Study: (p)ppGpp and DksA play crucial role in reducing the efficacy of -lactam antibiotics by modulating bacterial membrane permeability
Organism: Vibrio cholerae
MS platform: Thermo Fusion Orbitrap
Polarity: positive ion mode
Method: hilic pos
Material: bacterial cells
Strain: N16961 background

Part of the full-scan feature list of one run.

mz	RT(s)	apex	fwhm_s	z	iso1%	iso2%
152.888	417	7.4e3	16	-	-	-
73.084	417	6.9e3	14	-	-	-
452.322	417	6.8e3	35	-	-	-
236.832	417	6.7e3	25	-	-	-
176.093	417	6.4e3	28	-	-	-
286.238	417	5.5e3	9	-	-	-
210.170	419	2.9e4	303	-	-	-
144.928	419	2.4e4	28	-	-	-
308.766	419	2.2e4	30	-	-	-
96.922	419	1.9e4	28	-	-	-
304.248	419	1.8e4	112	2	31	-
262.758	419	1.6e4	27	-	-	-
260.761	419	1.6e4	25	-	-	-
169.134	419	1.3e4	197	-	-	-
280.162	419	1.3e4	76	-	-	-
228.818	419	1.1e4	21	-	-	-
302.751	419	1.0e4	20	-	-	-
244.787	419	9.8e3	21	-	-	-
199.206	419	9.0e3	110	-	-	-
368.722	419	8.8e3	21	-	-	-
153.127	419	8.3e3	44	-	-	-
282.840	419	8.3e3	18	-	-	-
180.159	419	8.1e3	37	-	-	-
306.300	419	7.5e3	37	-	-	-
200.894	419	7.0e3	16	-	-	-
544.656	419	6.8e3	25	-	-	-
98.919	419	6.8e3	30	-	-	-
257.248	419	6.7e3	32	-	-	-
465.144	419	6.7e3	16	-	-	-
221.138	419	6.7e3	27	-	-	-
226.180	419	6.3e3	41	-	-	-
268.831	419	6.1e3	20	-	-	-
458.629	419	5.6e3	18	-	-	-
279.093	420	6.3e4	269	1	22	-
113.107	420	3.6e4	305	-	-	-
85.101	420	1.9e4	126	-	-	-
362.714	420	1.8e4	34	-	-	-
310.764	420	1.7e4	30	-	-	-
226.821	420	1.6e4	23	-	-	-
297.240	420	1.5e4	43	-	-	-
186.828	420	1.3e4	30	-	-	-
151.097	420	1.2e4	85	-	-	-
300.753	420	1.2e4	20	-	-	-
316.727	420	1.1e4	20	-	-	-
274.826	420	1.0e4	18	-	-	-
292.798	420	9.6e3	20	-	-	-
84.081	420	8.7e3	51	-	-	-
334.693	420	8.6e3	18	-	-	-
348.759	420	8.5e3	23	-	-	-
570.680	420	8.0e3	12	-	-	-
537.166	420	6.8e3	34	-	-	-
518.632	420	6.4e3	27	-	-	-
274.246	420	6.2e3	32	-	-	-
290.800	422	2.7e4	21	-	-	-
242.795	422	2.5e4	27	-	-	-
234.834	422	2.2e4	34	-	-	-
372.746	422	2.1e4	5	-	-	-
244.792	422	2.0e4	25	-	-	-
318.725	422	1.6e4	14	-	-	-
334.790	422	1.5e4	11	-	-	-
296.306	422	1.5e4	51	-	-	-
402.668	422	9.9e3	20	-	-	-
264.253	422	9.8e3	101	-	-	-
136.105	422	8.7e3	41	-	-	-
560.630	422	8.4e3	18	-	-	-
250.865	422	8.0e3	23	-	-	-
366.731	422	7.8e3	23	-	-	-
410.720	422	7.2e3	21	-	-	-
99.117	422	6.8e3	44	-	-	-
320.722	422	6.3e3	21	-	-	-
324.740	424	3.7e4	14	-	-	-
326.738	424	2.5e4	18	-	-	-
588.651	424	2.2e4	11	-	-	-
426.694	424	1.9e4	14	-	-	-
424.697	424	1.6e4	14	-	-	-
586.654	424	1.6e4	12	-	-	-
380.707	424	1.4e4	14	-	-	-
526.650	424	1.3e4	11	-	-	-
382.705	424	1.2e4	14	-	-	-
624.609	424	1.2e4	11	-	-	-
414.744	426	6.5e4	11	-	-	-
350.764	426	6.0e4	11	-	-	-
450.720	426	5.1e4	11	-	-	-
576.700	426	4.3e4	9	-	-	-
278.830	426	3.8e4	11	-	-	-
452.718	426	3.8e4	11	-	-	-
390.718	426	3.5e4	11	-	-	-
252.806	426	3.5e4	11	-	-	-
289.141	426	3.3e4	12	-	-	-
550.677	426	3.3e4	11	-	-	-
352.762	426	3.3e4	12	-	-	-
650.633	426	3.2e4	11	-	-	-
453.167	426	3.0e4	14	-	-	-
169.037	426	2.8e4	16	-	-	-
652.631	426	2.5e4	11	-	-	-
538.745	426	2.3e4	9	-	-	-
712.633	426	2.0e4	9	-	-	-
850.545	426	1.8e4	9	-	-	-
852.544	426	1.4e4	9	-	-	-
452.700	426	1.4e4	9	-	-	-
310.770	426	1.2e4	9	-	-	-
486.697	426	1.2e4	14	-	-	-
490.674	426	1.2e4	9	-	-	-
371.256	426	1.1e4	9	-	-	-
876.569	426	1.0e4	7	-	-	-
726.563	426	9.4e3	11	-	-	-
354.760	426	8.6e3	11	-	-	-
532.807	427	7.4e4	9	-	-	-
266.839	427	7.1e4	9	-	-	-
276.850	427	6.9e4	9	-	-	-
638.701	427	6.8e4	11	-	-	-
310.847	427	6.7e4	7	-	-	-
124.923	427	6.5e4	9	-	-	-
670.719	427	6.1e4	9	-	-	-
358.814	427	5.9e4	7	-	-	-
474.784	427	5.8e4	7	-	-	-
140.936	427	5.7e4	9	-	-	-
114.894	427	5.4e4	19	-	-	-
378.786	427	5.3e4	11	-	-	-
414.763	427	5.2e4	9	-	-	-
570.763	427	5.1e4	9	-	-	-
350.783	427	4.9e4	9	-	-	-
432.851	427	4.8e4	5	-	-	-
388.861	427	4.7e4	5	-	-	-
612.677	427	4.5e4	11	-	-	-
336.853	427	4.5e4	9	-	-	-
308.772	427	4.4e4	11	-	-	-
418.854	427	4.3e4	9	-	-	-
168.862	427	4.3e4	11	-	-	-
674.677	427	4.2e4	9	-	-	-
534.786	427	4.2e4	9	-	-	-
608.719	427	3.9e4	5	-	-	-
268.837	427	3.8e4	9	-	-	-
79.990	427	3.7e4	12	-	-	-
512.874	427	3.6e4	11	-	-	-
640.699	427	3.5e4	9	-	-	-
446.762	427	3.5e4	9	-	-	-
510.742	427	3.5e4	7	-	-	-
478.742	427	3.5e4	11	-	-	-
610.698	427	3.5e4	7	-	-	-
336.872	427	3.4e4	5	-	-	-
210.873	427	3.4e4	9	-	-	-
406.827	427	3.3e4	5	-	-	-
552.675	427	3.1e4	11	-	-	-
360.813	427	3.1e4	11	-	-	-
770.675	427	3.1e4	5	-	-	-
572.761	427	2.9e4	5	-	-	-
448.741	427	2.8e4	11	-	-	-
434.830	427	2.7e4	9	-	-	-
438.788	427	2.7e4	9	-	-	-
516.831	427	2.2e4	11	-	-	-
648.654	427	2.1e4	7	-	-	-
450.739	427	2.1e4	9	-	-	-
812.590	427	2.0e4	9	-	-	-
116.891	427	1.7e4	18	-	-	-
506.783	427	1.7e4	9	-	-	-
201.089	427	1.7e4	11	-	-	-
710.654	427	1.6e4	7	-	-	-
357.240	427	1.4e4	12	-	-	-
714.631	427	1.4e4	9	-	-	-
140.918	427	1.4e4	7	-	-	-
548.698	427	1.3e4	7	-	-	-
329.173	427	1.2e4	12	-	-	-
658.703	427	1.2e4	7	-	-	-
273.110	427	1.2e4	16	-	-	-
392.907	427	1.1e4	12	-	-	-
408.806	427	1.1e4	9	-	-	-
278.952	427	8.8e3	16	-	-	-
588.633	427	8.8e3	9	-	-	-
409.272	427	8.4e3	11	-	-	-
554.789	427	8.1e3	9	-	-	-
234.840	429	6.8e4	11	-	-	-
138.919	429	6.5e4	9	-	-	-
376.807	429	5.9e4	9	-	-	-
676.657	429	5.4e4	9	-	-	-
356.855	429	5.2e4	9	-	-	-
370.754	429	5.1e4	9	-	-	-
476.763	429	4.2e4	9	-	-	-
302.905	429	4.2e4	11	-	-	-
636.722	429	3.8e4	9	-	-	-
338.832	429	3.7e4	11	-	-	-
314.845	429	3.4e4	11	-	-	-
454.832	429	3.4e4	7	-	-	-
614.675	429	3.0e4	11	-	-	-
416.742	429	2.9e4	11	-	-	-
317.924	429	2.7e4	7	-	-	-
678.655	429	2.6e4	9	-	-	-
294.929	429	2.6e4	11	-	-	-
512.721	429	2.5e4	11	-	-	-
574.721	429	2.5e4	7	-	-	-
536.766	429	2.3e4	9	-	-	-
612.696	429	2.3e4	7	-	-	-
136.920	429	2.0e4	9	-	-	-
404.751	429	2.0e4	9	-	-	-
776.613	429	2.0e4	9	-	-	-
552.809	429	1.8e4	9	-	-	-
458.790	429	1.8e4	9	-	-	-
258.878	429	1.7e4	11	-	-	-
276.908	429	1.7e4	11	-	-	-
516.698	429	1.6e4	9	-	-	-
312.808	429	1.4e4	12	-	-	-
656.723	429	1.4e4	7	-	-	-
358.854	429	1.4e4	7	-	-	-
412.822	429	1.2e4	9	-	-	-
786.565	429	1.2e4	9	-	-	-
414.216	429	1.2e4	11	-	-	-
98.926	429	1.1e4	7	-	-	-
343.225	429	1.1e4	11	-	-	-
514.718	429	1.1e4	9	-	-	-
508.762	429	9.8e3	9	-	-	-
488.695	429	8.8e3	11	-	-	-
454.716	429	8.7e3	9	-	-	-
457.272	429	8.6e3	11	-	-	-
388.720	431	5.9e4	11	-	-	-
514.700	431	2.9e4	9	-	-	-
483.076	431	2.8e4	12	-	-	-
750.590	431	2.0e4	9	-	-	-
578.698	431	1.9e4	9	-	-	-
814.588	431	1.7e4	11	-	-	-
196.952	431	1.5e4	21	-	-	-
396.791	431	1.5e4	11	-	-	-
738.657	431	1.5e4	9	-	-	-
488.676	431	1.4e4	9	-	-	-
317.115	431	1.4e4	12	-	-	-
838.613	431	1.3e4	9	-	-	-
788.564	431	1.3e4	11	-	-	-
316.843	431	1.2e4	9	-	-	-
616.673	431	1.2e4	9	-	-	-
524.653	431	1.2e4	12	-	-	-
340.830	431	1.2e4	9	-	-	-
626.607	431	1.2e4	11	-	-	-
232.103	431	1.2e4	12	-	-	-
170.859	431	1.2e4	19	-	-	-
282.222	431	1.1e4	64	-	-	-
392.716	431	9.9e3	11	-	-	-
216.868	433	6.9e4	5	-	-	-
300.812	433	2.1e4	14	-	-	-
218.866	433	1.5e4	14	-	-	-
287.222	433	1.4e4	96	-	-	-
204.928	434	2.6e4	12	-	-	-
356.913	438	7.0e4	12	-	-	-
504.888	438	6.9e4	12	-	-	-
460.924	438	6.5e4	12	-	-	-
142.948	438	6.3e4	18	-	-	-
308.908	438	4.5e4	14	-	-	-
378.921	438	4.0e4	12	-	-	-
204.941	438	3.5e4	12	-	-	-
262.982	438	3.4e4	18	-	-	-
273.167	438	3.0e4	19	-	-	-
520.920	440	7.3e4	12	-	-	-
602.923	440	6.9e4	11	-	-	-
162.951	440	6.1e4	12	-	-	-
627.893	440	5.7e4	9	-	-	-
564.909	440	5.5e4	11	-	-	-
246.933	440	5.3e4	12	-	-	-
520.946	440	5.2e4	12	-	-	-
482.906	440	5.0e4	12	-	-	-
481.917	440	4.2e4	9	-	-	-
548.915	440	3.9e4	11	-	-	-
318.937	440	3.5e4	11	-	-	-
236.934	440	3.5e4	12	-	-	-
390.911	440	3.4e4	12	-	-	-
185.115	440	3.1e4	14	-	-	-
526.933	440	2.6e4	11	-	-	-
842.935	441	7.2e4	7	-	-	-
742.967	441	6.9e4	11	-	-	-
706.933	441	6.7e4	11	-	-	-
502.940	441	6.4e4	7	-	-	-
268.943	441	6.2e4	11	-	-	-
328.954	441	6.0e4	9	-	-	-
712.921	441	5.7e4	9	-	-	-
492.943	441	5.7e4	11	-	-	-
270.175	441	5.6e4	11	-	-	-
794.924	441	5.6e4	9	-	-	-
267.830	441	5.5e4	7	-	-	-
526.947	441	5.3e4	7	-	-	-
510.938	441	5.3e4	9	-	-	-
268.947	441	5.3e4	7	-	-	-
467.102	441	5.2e4	16	-	-	-
645.435	441	5.0e4	9	-	-	-
791.898	441	4.7e4	7	-	-	-
788.937	441	4.7e4	11	-	-	-
914.904	441	4.6e4	7	-	-	-
404.973	441	4.5e4	7	-	-	-
620.888	441	4.2e4	9	-	-	-
502.971	441	4.2e4	9	-	-	-
186.318	441	4.2e4	7	-	-	-
563.432	441	4.1e4	9	-	-	-
187.677	441	3.9e4	11	-	-	-
482.943	441	3.8e4	11	-	-	-
673.913	441	3.7e4	7	-	-	-
328.936	441	2.9e4	11	-	-	-
270.978	443	6.9e4	12	-	-	-
809.441	443	5.9e4	7	2	136	-
410.957	443	5.5e4	11	-	-	-
868.960	443	5.5e4	7	-	-	-
492.960	443	5.3e4	7	-	-	-
598.990	443	5.2e4	9	-	-	-
186.972	443	5.1e4	11	-	-	-
882.955	443	4.9e4	9	-	-	-
486.977	443	4.3e4	7	-	-	-
104.982	443	4.2e4	12	-	-	-
187.019	443	4.1e4	11	-	-	-
434.984	443	3.8e4	9	-	-	-
105.002	443	3.6e4	12	-	-	-
352.915	443	3.5e4	12	-	-	-
870.940	443	3.5e4	9	-	-	-
684.926	443	3.1e4	9	-	-	-
366.950	443	3.1e4	9	-	-	-
203.081	443	3.0e4	12	-	-	-
203.085	443	2.5e4	14	-	-	-
255.157	445	7.2e4	16	-	-	-
599.938	445	6.8e4	9	-	-	-
652.920	445	6.6e4	9	-	-	-
570.917	445	6.1e4	7	-	-	-
529.916	445	5.3e4	9	-	-	-
464.953	445	5.1e4	14	-	-	-
660.907	445	4.7e4	11	-	-	-
648.892	445	4.1e4	12	-	-	-
611.919	445	3.8e4	9	-	-	-
82.945	445	3.8e4	16	-	-	-
488.914	445	3.7e4	12	-	-	-
270.912	445	3.7e4	14	-	-	-
294.939	445	3.7e4	12	-	-	-
260.928	445	3.1e4	16	-	-	-
348.926	447	7.1e4	11	-	-	-
496.901	447	7.0e4	12	-	-	-
578.904	447	5.8e4	12	-	-	-
512.932	447	5.1e4	12	-	-	-
332.895	448	6.8e4	7	-	-	-
334.874	448	5.1e4	5	-	-	-
153.063	448	3.5e4	7	-	-	-
258.936	448	3.4e4	5	-	-	-
284.889	448	3.3e4	7	-	-	-
186.912	448	2.9e4	5	-	-	-
180.978	448	2.7e4	9	-	-	-
398.841	448	2.5e4	7	-	-	-
220.941	448	2.2e4	7	-	-	-
284.863	448	1.8e4	11	-	-	-
454.833	448	1.5e4	7	-	-	-
308.850	450	6.1e4	7	-	-	-
242.879	450	5.5e4	7	-	-	-
282.897	450	2.4e4	9	-	-	-
306.858	450	2.4e4	7	-	-	-
218.917	450	2.2e4	11	-	-	-
350.848	450	2.1e4	7	-	-	-
348.869	450	2.1e4	7	-	-	-
300.837	450	2.0e4	7	-	-	-
302.834	450	1.6e4	7	-	-	-
372.830	450	1.4e4	7	-	-	-
268.864	450	8.6e3	12	-	-	-
266.866	452	5.8e4	9	-	-	-
258.853	452	3.7e4	18	-	-	-
324.824	452	3.5e4	11	-	-	-
316.811	452	2.2e4	12	-	-	-
260.845	452	2.0e4	11	-	-	-
300.863	452	1.7e4	18	-	-	-
326.822	452	1.7e4	9	-	-	-
382.783	452	1.1e4	7	-	-	-
194.873	452	1.1e4	11	-	-	-
386.825	452	9.2e3	11	-	-	-
242.904	452	8.1e3	11	-	-	-
320.801	452	8.0e3	7	-	-	-
384.780	452	7.8e3	9	-	-	-
202.892	452	7.0e3	18	-	-	-
196.870	452	6.8e3	9	-	-	-
388.804	452	6.2e3	11	-	-	-
284.876	452	5.6e3	9	-	-	-
162.900	454	4.9e4	43	-	-	-
200.894	454	4.8e4	19	-	-	-
180.904	454	3.8e4	28	-	-	-
96.922	454	3.6e4	85	-	-	-
340.798	454	2.6e4	18	-	-	-
218.860	454	2.6e4	25	-	-	-
276.819	454	2.3e4	18	-	-	-
278.816	454	1.6e4	18	-	-	-
342.796	454	1.4e4	18	-	-	-
260.850	454	1.2e4	16	-	-	-
322.832	454	1.2e4	11	-	-	-
398.757	454	1.2e4	18	-	-	-
318.808	454	1.2e4	14	-	-	-
336.775	454	1.2e4	9	-	-	-
334.777	454	1.1e4	14	-	-	-
364.843	454	1.0e4	14	-	-	-
380.791	454	9.5e3	11	-	-	-
302.842	454	9.4e3	12	-	-	-
366.822	454	9.1e3	16	-	-	-
356.830	454	8.5e3	18	-	-	-
263.249	454	8.5e3	28	-	-	-
400.754	454	8.0e3	12	-	-	-
544.740	454	7.5e3	7	-	-	-
486.781	454	6.7e3	12	-	-	-
560.713	454	6.2e3	12	-	-	-
195.121	454	6.0e3	16	-	-	-
241.216	454	5.8e3	9	-	-	-
424.781	454	5.8e3	7	-	-	-
282.840	455	3.1e4	25	-	-	-
332.785	455	1.9e4	21	-	-	-
334.782	455	1.3e4	23	-	-	-
238.863	455	1.0e4	14	-	-	-
